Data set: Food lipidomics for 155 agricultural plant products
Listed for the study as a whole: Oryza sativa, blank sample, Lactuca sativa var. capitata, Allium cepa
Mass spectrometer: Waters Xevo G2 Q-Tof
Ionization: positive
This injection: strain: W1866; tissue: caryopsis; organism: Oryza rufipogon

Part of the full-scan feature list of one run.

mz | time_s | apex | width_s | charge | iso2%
181.123 | 50 | 6.6e2 | 11 | - | -
273.172 | 50 | 7.8e2 | 3 | - | -
257.137 | 50 | 7.1e2 | 2 | - | -
111.079 | 50 | 6.2e2 | 4 | - | -
215.127 | 50 | 6.1e2 | 4 | - | -
223.136 | 50 | 8.1e2 | 4 | - | -
211.101 | 50 | 5.9e2 | 3 | - | -
229.145 | 50 | 1.5e3 | 2 | 1 | -
199.097 | 50 | 1.1e3 | 6 | - | -
187.127 | 50 | 6.4e2 | 4 | - | -
335.220 | 51 | 1.6e3 | 5 | - | -
246.170 | 51 | 1.0e3 | 3 | - | -
269.176 | 51 | 7.0e2 | 7 | - | -
255.196 | 51 | 6.8e2 | 3 | - | -
225.115 | 51 | 1.2e3 | 3 | - | -
213.149 | 51 | 9.8e2 | 5 | - | -
257.142 | 51 | 8.7e2 | 2 | - | -
139.049 | 51 | 1.1e3 | 19 | - | -
207.138 | 51 | 7.3e2 | 2 | - | -
201.114 | 51 | 1.0e3 | 10 | - | -
199.176 | 51 | 1.0e3 | 4 | - | -
227.200 | 51 | 8.3e2 | 12 | - | -
318.193 | 51 | 6.3e2 | 3 | - | -
251.167 | 51 | 6.1e2 | 3 | - | -
269.137 | 52 | 1.1e3 | 2 | - | -
271.159 | 52 | 8.1e2 | 2 | - | -
391.280 | 52 | 7.8e2 | 3 | - | -
277.217 | 52 | 7.3e2 | 5 | - | -
262.163 | 52 | 7.2e2 | 2 | - | -
187.100 | 52 | 6.9e2 | 1 | - | -
313.237 | 52 | 6.1e2 | 2 | - | -
241.213 | 52 | 5.9e2 | 3 | - | -
244.154 | 52 | 1.2e3 | 9 | - | -
271.192 | 52 | 7.7e2 | 5 | - | -
291.206 | 52 | 6.6e2 | 2 | - | -
195.102 | 52 | 6.4e2 | 2 | - | -
255.160 | 52 | 1.8e3 | 9 | - | -
209.120 | 52 | 1.1e3 | 2 | - | -
239.160 | 52 | 1.1e3 | 3 | - | -
197.153 | 52 | 8.0e2 | 4 | - | -
440.276 | 52 | 6.3e2 | 4 | - | -
290.157 | 52 | 6.2e2 | 2 | - | -
211.096 | 53 | 1.0e3 | 3 | - | -
185.078 | 53 | 6.3e2 | 5 | - | -
109.102 | 53 | 5.8e2 | 3 | - | -
295.225 | 53 | 1.6e3 | 4 | - | -
213.112 | 53 | 1.6e3 | 5 | - | -
211.167 | 53 | 1.0e3 | 5 | - | -
119.092 | 53 | 6.8e2 | 3 | - | -
440.283 | 53 | 6.6e2 | 2 | - | -
223.170 | 53 | 6.0e2 | 4 | - | -
228.132 | 53 | 8.5e2 | 2 | - | -
255.123 | 53 | 8.4e2 | 2 | - | -
269.247 | 53 | 8.1e2 | 1 | - | -
139.075 | 53 | 8.3e2 | 6 | - | -
293.207 | 53 | 7.3e2 | 2 | - | -
251.129 | 53 | 6.7e2 | 5 | - | -
225.115 | 54 | 9.3e2 | 2 | - | -
113.061 | 54 | 7.1e2 | 4 | - | -
205.087 | 54 | 1.4e3 | 2 | - | -
195.124 | 54 | 1.2e3 | 2 | - | -
213.109 | 54 | 1.1e3 | 4 | - | -
197.115 | 54 | 9.9e2 | 6 | - | -
309.202 | 54 | 7.9e2 | 1 | - | -
304.182 | 54 | 6.5e2 | 3 | - | -
239.128 | 55 | 1.0e3 | 2 | - | -
333.197 | 55 | 9.5e2 | 1 | - | -
311.297 | 55 | 8.4e2 | 2 | - | -
125.097 | 55 | 8.0e2 | 3 | - | -
257.140 | 55 | 7.1e2 | 3 | - | -
391.286 | 55 | 7.1e2 | 3 | - | -
171.151 | 55 | 1.2e3 | 5 | - | -
274.163 | 55 | 9.8e2 | 4 | - | -
223.128 | 55 | 6.2e2 | 3 | - | -
187.097 | 55 | 9.1e2 | 8 | - | -
235.135 | 55 | 6.5e2 | 4 | - | -
302.195 | 55 | 6.2e2 | 5 | - | -
195.136 | 55 | 1.5e3 | 5 | - | -
246.173 | 55 | 8.5e2 | 4 | - | -
203.095 | 55 | 6.2e2 | 1 | - | -
253.144 | 56 | 1.0e3 | 2 | - | -
267.154 | 56 | 9.7e2 | 1 | - | -
101.061 | 56 | 6.9e2 | 4 | - | -
295.226 | 56 | 1.9e3 | 5 | - | -
153.130 | 56 | 1.1e3 | 1 | - | -
215.130 | 56 | 9.5e2 | 1 | - | -
228.129 | 56 | 7.8e2 | 2 | - | -
134.118 | 56 | 7.6e2 | 1 | - | -
209.147 | 56 | 6.9e2 | 3 | - | -
139.051 | 56 | 1.2e3 | 12 | - | -
155.072 | 56 | 6.5e2 | 3 | - | -
165.092 | 56 | 6.4e2 | 5 | - | -
215.118 | 56 | 6.2e2 | 2 | - | -
318.197 | 56 | 1.2e3 | 2 | - | -
209.116 | 56 | 1.2e3 | 7 | - | -
169.123 | 56 | 9.3e2 | 7 | - | -
182.186 | 56 | 6.6e2 | 5 | - | -
304.172 | 57 | 1.0e3 | 1 | - | -
227.202 | 57 | 8.8e2 | 3 | - | -
253.137 | 57 | 8.6e2 | 2 | - | -
223.101 | 57 | 8.3e2 | 3 | - | -
271.157 | 57 | 7.3e2 | 2 | - | -
111.083 | 57 | 6.8e2 | 6 | - | -
276.140 | 57 | 6.4e2 | 4 | - | -
244.193 | 57 | 6.0e2 | 2 | - | -
269.246 | 57 | 1.2e3 | 7 | - | -
197.119 | 57 | 1.2e3 | 6 | - | -
199.166 | 57 | 1.1e3 | 2 | - | -
190.958 | 57 | 9.9e2 | 3 | - | -
239.131 | 57 | 9.5e2 | 1 | - | -
255.200 | 57 | 9.0e2 | 2 | - | -
179.107 | 57 | 8.2e2 | 5 | - | -
271.194 | 57 | 7.6e2 | 3 | - | -
267.144 | 57 | 5.9e2 | 2 | - | -
269.137 | 57 | 9.8e2 | 5 | - | -
209.120 | 57 | 9.7e2 | 4 | - | -
335.221 | 58 | 9.0e2 | 2 | - | -
191.178 | 58 | 7.3e2 | 2 | - | -
201.112 | 58 | 7.2e2 | 2 | - | -
225.150 | 58 | 1.1e3 | 4 | - | -
246.167 | 58 | 9.7e2 | 3 | - | -
211.097 | 58 | 1.6e3 | 1 | - | -
229.143 | 58 | 1.2e3 | 4 | - | -
274.172 | 58 | 1.0e3 | 2 | - | -
271.191 | 58 | 1.0e3 | 1 | - | -
234.129 | 58 | 6.6e2 | 1 | - | -
153.092 | 58 | 1.4e3 | 1 | - | -
167.105 | 58 | 1.2e3 | 6 | - | -
171.146 | 58 | 1.0e3 | 2 | - | -
245.135 | 58 | 7.9e2 | 4 | - | -
195.101 | 58 | 6.9e2 | 4 | - | -
129.103 | 58 | 6.5e2 | 11 | - | -
269.178 | 58 | 5.9e2 | 7 | - | -
330.263 | 59 | 1.0e3 | 5 | - | -
267.121 | 59 | 8.4e2 | 2 | - | -
121.101 | 59 | 5.8e2 | 8 | - | -
285.173 | 59 | 9.7e2 | 5 | - | -
119.089 | 59 | 7.6e2 | 7 | - | -
246.172 | 59 | 1.1e3 | 4 | - | -
262.163 | 59 | 9.9e2 | 3 | - | -
248.153 | 59 | 8.6e2 | 2 | - | -
251.183 | 59 | 8.6e2 | 4 | - | -
183.101 | 60 | 1.7e3 | 2 | - | -
255.162 | 60 | 1.2e3 | 3 | - | -
318.190 | 60 | 1.1e3 | 3 | - | -
146.984 | 60 | 1.0e3 | 2 | - | -
199.097 | 60 | 1.0e3 | 4 | - | -
123.085 | 60 | 8.8e2 | 3 | - | -
277.180 | 60 | 8.7e2 | 2 | - | -
337.233 | 60 | 8.2e2 | 6 | - | -
227.165 | 60 | 7.3e2 | 4 | - | -
281.139 | 60 | 6.7e2 | 3 | - | -
195.103 | 60 | 7.5e2 | 4 | - | -
229.107 | 60 | 6.4e2 | 6 | - | -
113.062 | 60 | 8.4e2 | 2 | - | -
255.122 | 60 | 8.3e2 | 5 | - | -
221.118 | 60 | 7.1e2 | 3 | - | -
213.148 | 61 | 8.9e2 | 4 | - | -
155.069 | 61 | 7.2e2 | 1 | - | -
193.126 | 61 | 6.1e2 | 4 | - | -
190.959 | 61 | 1.2e3 | 13 | - | -
165.090 | 61 | 8.0e2 | 4 | - | -
257.141 | 61 | 6.8e2 | 2 | - | -
391.284 | 61 | 1.3e3 | 5 | - | -
335.220 | 61 | 1.3e3 | 5 | - | -
241.145 | 62 | 1.3e3 | 5 | - | -
297.243 | 62 | 1.1e3 | 10 | - | -
253.177 | 62 | 8.3e2 | 2 | - | -
271.188 | 62 | 6.2e2 | 3 | - | -
300.183 | 62 | 5.8e2 | 1 | - | -
239.128 | 62 | 1.3e3 | 7 | - | -
195.139 | 62 | 1.3e3 | 2 | - | -
293.211 | 62 | 1.1e3 | 5 | - | -
119.091 | 62 | 1.0e3 | 5 | - | -
151.098 | 62 | 6.5e2 | 8 | - | -
288.182 | 62 | 1.2e3 | 8 | - | -
271.156 | 62 | 9.4e2 | 6 | - | -
193.150 | 62 | 5.9e2 | 5 | - | -
294.208 | 62 | 1.3e3 | 6 | - | -
211.096 | 62 | 1.1e3 | 2 | - | -
237.149 | 62 | 9.1e2 | 7 | - | -
330.268 | 62 | 6.4e2 | 2 | - | -
245.135 | 62 | 6.3e2 | 2 | - | -
267.153 | 62 | 5.9e2 | 2 | - | -
269.251 | 63 | 1.1e3 | 2 | - | -
239.167 | 63 | 1.1e3 | 2 | - | -
213.115 | 63 | 1.2e3 | 6 | - | -
185.118 | 63 | 1.2e3 | 11 | - | -
199.173 | 63 | 7.7e2 | 2 | - | -
229.110 | 63 | 6.8e2 | 4 | - | -
304.178 | 63 | 6.8e2 | 3 | - | -
199.095 | 63 | 6.5e2 | 3 | - | -
155.110 | 63 | 1.4e3 | 2 | - | -
179.106 | 63 | 1.3e3 | 2 | - | -
141.092 | 63 | 1.0e3 | 19 | - | -
293.208 | 63 | 1.0e3 | 6 | - | -
193.122 | 63 | 9.7e2 | 2 | - | -
211.099 | 64 | 1.2e3 | 4 | - | -
141.095 | 64 | 1.0e3 | 3 | - | -
111.083 | 64 | 8.1e2 | 4 | - | -
251.129 | 64 | 7.4e2 | 6 | - | -
217.109 | 64 | 6.3e2 | 3 | - | -
340.250 | 64 | 6.2e2 | 2 | - | -
229.142 | 64 | 1.4e3 | 3 | - | -
330.264 | 64 | 1.0e3 | 2 | - | -
227.201 | 64 | 9.8e2 | 3 | - | -
197.155 | 64 | 9.7e2 | 4 | - | -
262.166 | 64 | 9.1e2 | 16 | - | -
223.130 | 64 | 9.0e2 | 3 | - | -
285.165 | 64 | 7.0e2 | 2 | - | -
269.256 | 64 | 6.7e2 | 3 | - | -
270.138 | 64 | 5.9e2 | 2 | - | -
229.146 | 64 | 1.6e3 | 7 | - | -
171.150 | 64 | 1.3e3 | 13 | - | -
255.198 | 64 | 1.1e3 | 3 | - | -
213.147 | 64 | 8.0e2 | 3 | - | -
301.220 | 64 | 6.1e2 | 1 | - | -
241.183 | 64 | 5.8e2 | 2 | - | -
234.136 | 65 | 8.5e2 | 2 | - | -
245.140 | 65 | 7.9e2 | 3 | - | -
274.167 | 65 | 7.5e2 | 9 | - | -
293.174 | 65 | 6.7e2 | 4 | - | -
244.154 | 65 | 1.1e3 | 6 | - | -
280.163 | 65 | 7.5e2 | 5 | - | -
181.089 | 65 | 6.4e2 | 4 | - | -
215.130 | 65 | 6.4e2 | 3 | - | -
151.112 | 65 | 6.3e2 | 3 | - | -
185.081 | 65 | 5.9e2 | 9 | - | -
195.096 | 65 | 1.2e3 | 2 | - | -
267.134 | 65 | 6.6e2 | 1 | - | -
199.100 | 65 | 6.1e2 | 4 | - | -
311.294 | 65 | 9.8e2 | 11 | - | -
239.158 | 65 | 7.7e2 | 1 | - | -
225.116 | 66 | 8.6e2 | 4 | - | -
129.099 | 66 | 7.8e2 | 5 | - | -
293.188 | 66 | 8.7e2 | 2 | - | -
272.157 | 66 | 6.9e2 | 2 | - | -
299.150 | 66 | 6.0e2 | 2 | - | -
139.077 | 66 | 7.8e2 | 5 | - | -
183.144 | 66 | 6.6e2 | 2 | - | -
201.114 | 66 | 1.3e3 | 10 | - | -
195.142 | 66 | 7.8e2 | 9 | - | -
271.190 | 66 | 7.6e2 | 3 | - | -
318.197 | 66 | 6.1e2 | 3 | - | -
115.079 | 67 | 1.2e3 | 3 | - | -
213.115 | 67 | 1.2e3 | 3 | - | -
241.143 | 67 | 9.5e2 | 4 | - | -
165.094 | 67 | 7.4e2 | 2 | - | -
217.110 | 67 | 6.9e2 | 2 | - | -
253.181 | 67 | 8.6e2 | 1 | - | -
267.122 | 67 | 6.8e2 | 8 | - | -
225.149 | 67 | 6.9e2 | 4 | - | -
169.124 | 67 | 8.9e2 | 6 | - | -
246.168 | 67 | 8.6e2 | 3 | - | -
193.142 | 67 | 8.0e2 | 2 | - | -
137.098 | 67 | 7.8e2 | 4 | - | -
171.104 | 68 | 1.1e3 | 8 | - | -
271.194 | 68 | 8.2e2 | 5 | - | -
213.148 | 68 | 7.9e2 | 2 | - | -
297.244 | 68 | 6.2e2 | 6 | - | -
199.170 | 68 | 7.0e2 | 6 | - | -
209.119 | 68 | 1.1e3 | 16 | - | -
271.154 | 68 | 9.2e2 | 3 | - | -
239.163 | 68 | 7.8e2 | 5 | - | -
205.085 | 68 | 1.6e3 | 3 | - | -
167.108 | 68 | 1.1e3 | 4 | - | -
227.203 | 68 | 8.7e2 | 4 | - | -
393.261 | 68 | 6.8e2 | 1 | - | -
243.124 | 68 | 6.2e2 | 3 | - | -
229.200 | 68 | 6.1e2 | 2 | - | -
155.976 | 68 | 6.0e2 | 4 | - | -
190.957 | 69 | 1.7e3 | 2 | - | -
153.088 | 69 | 1.3e3 | 2 | - | -
309.203 | 69 | 8.0e2 | 3 | - | -
187.097 | 69 | 7.8e2 | 5 | - | -
230.140 | 69 | 6.3e2 | 2 | - | -
260.151 | 69 | 1.5e3 | 10 | - | -
257.208 | 69 | 8.6e2 | 2 | - | -
239.131 | 69 | 7.4e2 | 2 | - | -
187.130 | 69 | 5.9e2 | 4 | - | -
234.134 | 69 | 6.5e2 | 3 | - | -
237.156 | 69 | 6.4e2 | 2 | - | -
193.128 | 69 | 6.3e2 | 2 | - | -
127.078 | 69 | 5.9e2 | 4 | - | -
155.107 | 70 | 1.6e3 | 11 | - | -
188.956 | 70 | 1.2e3 | 3 | - | -
244.157 | 70 | 8.7e2 | 3 | - | -
239.201 | 70 | 8.4e2 | 3 | - | -
255.126 | 70 | 7.0e2 | 3 | - | -
267.157 | 70 | 7.0e2 | 2 | - | -
127.075 | 70 | 6.0e2 | 4 | - | -
197.153 | 70 | 1.5e3 | 2 | - | -
223.135 | 70 | 9.6e2 | 2 | - | -
246.177 | 70 | 7.8e2 | 3 | - | -
269.174 | 70 | 7.6e2 | 2 | - | -
351.259 | 70 | 7.2e2 | 1 | - | -
129.107 | 70 | 6.0e2 | 2 | - | -
353.269 | 70 | 1.7e3 | 5 | 1 | -
229.145 | 70 | 1.6e3 | 4 | - | -
276.145 | 70 | 8.0e2 | 5 | - | -
303.234 | 70 | 7.4e2 | 2 | - | -
247.153 | 71 | 7.3e2 | 2 | - | -
195.101 | 71 | 6.3e2 | 3 | - | -
146.980 | 71 | 1.5e3 | 6 | - | -
255.159 | 71 | 1.4e3 | 8 | - | -
293.212 | 71 | 1.1e3 | 3 | - | -
213.150 | 71 | 9.4e2 | 4 | - | -
243.126 | 71 | 1.0e3 | 2 | - | -
235.168 | 71 | 6.8e2 | 3 | - | -
187.092 | 71 | 7.4e2 | 1 | - | -
125.096 | 71 | 6.5e2 | 1 | - | -
302.161 | 72 | 7.0e2 | 2 | - | -
155.072 | 72 | 6.2e2 | 4 | - | -
171.101 | 72 | 1.1e3 | 6 | - | -
285.170 | 72 | 8.7e2 | 9 | - | -
316.318 | 72 | 8.5e2 | 1 | - | -
304.178 | 72 | 7.8e2 | 4 | - | -
225.152 | 72 | 7.6e2 | 8 | - | -
253.145 | 72 | 1.6e3 | 2 | - | -
225.113 | 72 | 1.1e3 | 16 | - | -
185.153 | 72 | 9.5e2 | 2 | - | -
129.101 | 72 | 7.9e2 | 2 | - | -
197.118 | 72 | 1.2e3 | 10 | - | -
146.982 | 72 | 1.2e3 | 23 | - | -
274.164 | 72 | 7.0e2 | 3 | - | -
237.148 | 72 | 6.3e2 | 5 | - | -
277.216 | 73 | 1.7e3 | 6 | - | -
353.264 | 73 | 1.2e3 | 3 | - | -
257.140 | 73 | 8.7e2 | 7 | - | -
199.130 | 73 | 8.5e2 | 1 | - | -
354.281 | 73 | 7.9e2 | 1 | - | -
293.209 | 73 | 1.4e3 | 4 | - | -
260.152 | 73 | 1.1e3 | 4 | - | -
195.105 | 73 | 9.9e2 | 2 | - | -
272.150 | 73 | 8.9e2 | 3 | - | -
245.142 | 73 | 1.8e3 | 2 | - | -
283.171 | 73 | 6.7e2 | 2 | - | -
279.232 | 73 | 1.6e3 | 5 | 1 | -
213.149 | 73 | 8.6e2 | 2 | - | -
241.145 | 73 | 7.8e2 | 3 | - | -
271.193 | 73 | 6.1e2 | 4 | - | -
274.168 | 74 | 9.0e2 | 2 | - | -
185.082 | 74 | 7.8e2 | 1 | - | -
239.198 | 74 | 7.1e2 | 3 | - | -
318.197 | 74 | 6.6e2 | 4 | - | -
153.093 | 74 | 1.1e3 | 9 | - | -
311.299 | 74 | 1.0e3 | 3 | - | -
267.162 | 74 | 1.0e3 | 5 | - | -
227.201 | 74 | 9.9e2 | 7 | - | -
119.090 | 74 | 8.7e2 | 6 | - | -
297.241 | 74 | 7.5e2 | 2 | - | -
246.171 | 74 | 9.4e2 | 4 | - | -
239.168 | 74 | 8.6e2 | 2 | - | -
229.143 | 75 | 1.4e3 | 3 | - | -
353.271 | 75 | 9.0e2 | 4 | - | -
225.148 | 75 | 8.8e2 | 3 | - | -
253.178 | 75 | 8.5e2 | 2 | - | -
225.190 | 75 | 6.7e2 | 3 | - | -
190.960 | 75 | 1.2e3 | 2 | - | -
139.050 | 75 | 1.1e3 | 8 | - | -
251.132 | 75 | 6.4e2 | 1 | - | -
241.142 | 75 | 1.2e3 | 3 | - | -
213.114 | 75 | 1.1e3 | 7 | - | -
239.133 | 75 | 1.0e3 | 5 | - | -
157.089 | 75 | 8.9e2 | 2 | - | -
111.082 | 75 | 8.8e2 | 12 | - | -
303.229 | 75 | 6.2e2 | 2 | - | -
251.186 | 76 | 1.3e3 | 9 | - | -
355.286 | 76 | 1.2e3 | 2 | - | -
209.116 | 76 | 1.0e3 | 3 | - | -
255.121 | 76 | 1.0e3 | 7 | - | -
211.100 | 76 | 9.2e2 | 2 | - | -
193.123 | 76 | 6.6e2 | 14 | - | -
215.025 | 76 | 6.6e2 | 2 | - | -
113.096 | 76 | 1.2e3 | 2 | - | -
137.095 | 76 | 8.5e2 | 10 | - | -
109.099 | 76 | 7.3e2 | 2 | - | -
199.097 | 76 | 6.2e2 | 9 | - | -
199.170 | 76 | 6.2e2 | 3 | - | -
276.140 | 76 | 8.0e2 | 7 | - | -
293.172 | 76 | 6.6e2 | 3 | - | -
201.114 | 76 | 1.4e3 | 12 | - | -
185.118 | 76 | 1.2e3 | 6 | - | -
283.157 | 76 | 9.3e2 | 6 | - | -
281.249 | 76 | 8.3e2 | 3 | - | -
297.245 | 76 | 7.5e2 | 2 | - | -
182.190 | 76 | 7.4e2 | 2 | - | -
235.134 | 76 | 6.2e2 | 8 | - | -
355.279 | 77 | 1.2e3 | 5 | - | -
244.157 | 77 | 1.2e3 | 6 | - | -
228.201 | 77 | 9.3e2 | 7 | - | -
193.127 | 77 | 8.3e2 | 3 | - | -
151.096 | 77 | 6.9e2 | 10 | - | -
187.098 | 77 | 6.8e2 | 7 | - | -
139.048 | 77 | 1.2e3 | 5 | - | -
190.957 | 77 | 1.2e3 | 1 | - | -
259.188 | 77 | 1.7e3 | 3 | - | -
167.108 | 77 | 1.3e3 | 37 | - | -
150.030 | 77 | 6.2e2 | 4 | - | -
293.205 | 77 | 6.0e2 | 9 | - | -
